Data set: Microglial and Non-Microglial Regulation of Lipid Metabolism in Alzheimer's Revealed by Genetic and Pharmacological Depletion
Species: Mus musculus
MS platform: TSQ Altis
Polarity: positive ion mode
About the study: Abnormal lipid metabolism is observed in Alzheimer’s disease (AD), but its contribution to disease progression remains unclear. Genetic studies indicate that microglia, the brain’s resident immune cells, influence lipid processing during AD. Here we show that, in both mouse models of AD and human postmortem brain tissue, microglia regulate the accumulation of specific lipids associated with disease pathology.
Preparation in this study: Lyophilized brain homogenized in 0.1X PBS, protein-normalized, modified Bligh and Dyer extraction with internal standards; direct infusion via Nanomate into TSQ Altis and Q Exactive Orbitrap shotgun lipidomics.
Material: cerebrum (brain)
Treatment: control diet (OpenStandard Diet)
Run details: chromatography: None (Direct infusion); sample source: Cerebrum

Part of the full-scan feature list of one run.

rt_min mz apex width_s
5.99 867.0 2.2e5 11
6.00 852.6 3.6e5 94
6.00 889.4 2.6e5 29
6.00 720.4 2.6e5 14
6.00 894.7 2.5e5 51
6.00 920.9 2.5e5 11
6.00 974.3 2.5e5 26
6.00 954.4 2.3e5 14
6.01 940.8 2.7e5 10
6.01 980.6 2.6e5 10
6.01 647.5 2.4e5 46
6.01 958.4 2.2e5 44
6.01 663.1 2.2e5 7
6.03 745.5 3.5e5 13
6.03 689.2 3.1e5 22
6.03 874.6 3.1e5 54
6.03 912.3 2.5e5 38
6.03 918.2 2.3e5 19
6.03 973.7 2.2e5 45
6.04 730.2 4.7e5 12
6.04 864.6 3.5e5 361
6.04 623.6 3.4e5 5
6.04 880.6 2.9e5 32
6.04 908.9 2.6e5 10
6.04 918.7 2.6e5 10
6.04 869.3 2.6e5 6
6.04 976.8 2.3e5 6
6.04 970.3 2.3e5 16
6.04 876.2 2.2e5 11
6.05 746.3 9.4e5 10
6.05 828.7 5.9e5 8
6.05 824.6 5.4e5 50
6.05 687.7 3.4e5 18
6.05 716.5 3.3e5 23
6.05 881.6 2.6e5 44
6.05 691.6 2.4e5 13
6.05 706.1 2.3e5 6
6.05 975.1 2.3e5 20
6.05 873.1 2.2e5 10
6.05 947.6 2.2e5 45
6.07 876.6 3.3e5 53
6.07 869.6 3.2e5 48
6.07 718.7 3.0e5 21
6.07 688.3 2.9e5 23
6.07 651.5 2.9e5 45
6.07 711.9 2.7e5 18
6.07 892.3 2.6e5 13
6.07 968.5 2.6e5 36
6.07 971.5 2.5e5 26
6.07 923.7 2.4e5 12
6.07 974.7 2.2e5 48
6.08 667.4 2.6e5 32
6.08 867.6 2.6e5 23
6.08 932.8 2.4e5 28
6.08 944.6 2.3e5 59
6.08 889.9 2.3e5 29
6.08 885.2 2.2e5 6
6.09 981.6 2.3e5 31
6.09 993.2 2.2e5 38
6.11 886.2 2.8e5 13
6.11 978.6 2.5e5 15
6.11 986.8 2.4e5 67
6.11 938.3 2.3e5 6
6.11 969.1 2.2e5 9
6.12 897.6 3.9e5 92
6.12 914.1 2.8e5 13
6.12 601.6 2.6e5 22
6.12 965.6 2.5e5 74
6.13 916.7 2.5e5 18
6.13 707.0 2.4e5 12
6.13 953.5 2.3e5 44
6.13 952.8 2.3e5 41
6.15 746.6 1.3e6 69
6.15 688.7 3.0e5 26
6.15 728.5 2.7e5 26
6.15 934.6 2.3e5 17
6.15 903.4 2.3e5 34
6.15 948.1 2.2e5 22
6.16 691.3 3.2e5 13
6.16 913.3 3.0e5 11
6.16 717.7 2.3e5 18
6.16 890.9 2.3e5 18
6.16 998.5 2.2e5 35
6.17 601.1 2.6e5 7
6.17 904.4 2.4e5 18
6.19 951.1 2.3e5 20
6.19 970.6 2.3e5 19
6.20 688.0 3.0e5 20
6.21 622.9 2.5e5 6
6.23 992.6 2.5e5 198
6.23 899.2 2.2e5 6
6.24 746.3 9.5e5 10
6.24 910.1 2.3e5 14
6.25 632.9 2.5e5 6
6.25 999.0 2.2e5 10
6.25 984.0 2.2e5 25
6.25 991.2 2.2e5 34
6.28 991.8 2.5e5 14
6.29 621.3 3.3e5 29
6.29 918.5 2.2e5 9
6.31 884.6 3.4e5 51
6.31 915.2 2.4e5 11
6.31 963.2 2.3e5 22
6.31 969.2 2.2e5 14
6.32 690.9 3.2e5 6
6.32 882.6 2.8e5 47
6.33 859.6 3.1e5 15
6.33 904.5 2.9e5 42
6.33 928.6 2.5e5 71
6.33 716.2 2.5e5 19
6.33 667.6 2.4e5 25
6.33 931.1 2.4e5 34
6.33 605.3 2.4e5 42
6.33 985.4 2.3e5 6
6.33 942.7 2.3e5 19
6.33 946.6 2.3e5 20
6.33 649.3 2.2e5 51
6.35 972.5 2.5e5 368
6.36 869.6 3.2e5 181
6.36 890.0 2.7e5 19
6.36 876.3 2.4e5 11
6.36 889.0 2.3e5 13
6.36 956.8 2.2e5 39
6.37 710.5 9.1e5 25
6.37 866.1 2.2e5 11
6.39 896.3 3.1e5 9
6.40 825.1 2.6e5 4
6.41 892.6 2.7e5 69
6.41 976.5 2.5e5 18
6.41 984.5 2.4e5 12
6.41 941.8 2.4e5 50
6.41 936.6 2.2e5 26
6.41 988.9 2.2e5 5
6.43 897.9 3.3e5 31
6.43 978.4 2.3e5 26
6.44 751.5 7.5e5 59
6.44 826.6 5.3e5 32
6.44 707.5 4.0e5 177
6.44 870.6 3.8e5 209
6.45 908.6 2.6e5 12
6.45 935.5 2.5e5 18
6.45 964.5 2.3e5 205
6.45 647.3 2.3e5 20
6.45 970.5 2.3e5 19
6.47 898.6 3.6e5 30
6.47 687.2 3.0e5 22
6.47 905.0 2.6e5 18
6.47 924.6 2.6e5 85
6.47 966.8 2.2e5 17
6.48 691.2 3.0e5 34
6.48 729.1 2.8e5 11
6.48 869.4 2.8e5 6
6.48 873.0 2.6e5 14
6.48 719.6 2.5e5 162
6.48 926.6 2.5e5 59
6.48 934.2 2.2e5 26
6.48 624.4 2.2e5 40
6.49 930.6 2.8e5 64
6.49 876.9 2.5e5 10
6.49 990.8 2.5e5 41
6.49 882.2 2.2e5 14
6.49 893.1 2.2e5 16
6.51 913.8 5.3e5 252
6.51 868.5 3.1e5 30
6.51 689.8 2.9e5 22
6.51 938.2 2.7e5 22
6.51 969.6 2.5e5 14
6.52 912.7 3.4e5 183
6.52 845.2 3.0e5 6
6.52 971.4 2.7e5 180
6.52 864.3 2.4e5 11
6.52 967.7 2.2e5 182
6.53 687.6 3.0e5 31
6.53 867.9 2.6e5 17
6.55 895.4 2.6e5 20
6.55 918.5 2.2e5 9
6.56 884.2 2.3e5 6
6.56 859.0 2.2e5 6
6.57 911.8 2.3e5 181
6.57 989.5 2.2e5 18
6.59 827.9 3.6e5 7
6.59 916.6 2.8e5 47
6.59 922.6 2.3e5 174
6.59 934.7 2.2e5 12
6.60 728.5 3.0e5 12
6.60 720.4 2.6e5 6
6.60 936.0 2.2e5 6
6.61 828.6 5.9e5 380
6.61 729.6 3.8e5 22
6.61 715.7 2.7e5 4
6.61 926.5 2.6e5 12
6.61 890.8 2.3e5 18
6.61 907.3 2.2e5 26
6.61 615.4 2.2e5 34
6.63 902.1 2.5e5 5
6.63 966.5 2.3e5 163
6.64 858.5 3.0e5 30
6.64 971.7 2.2e5 8
6.65 920.7 2.5e5 37
6.65 958.7 2.4e5 24
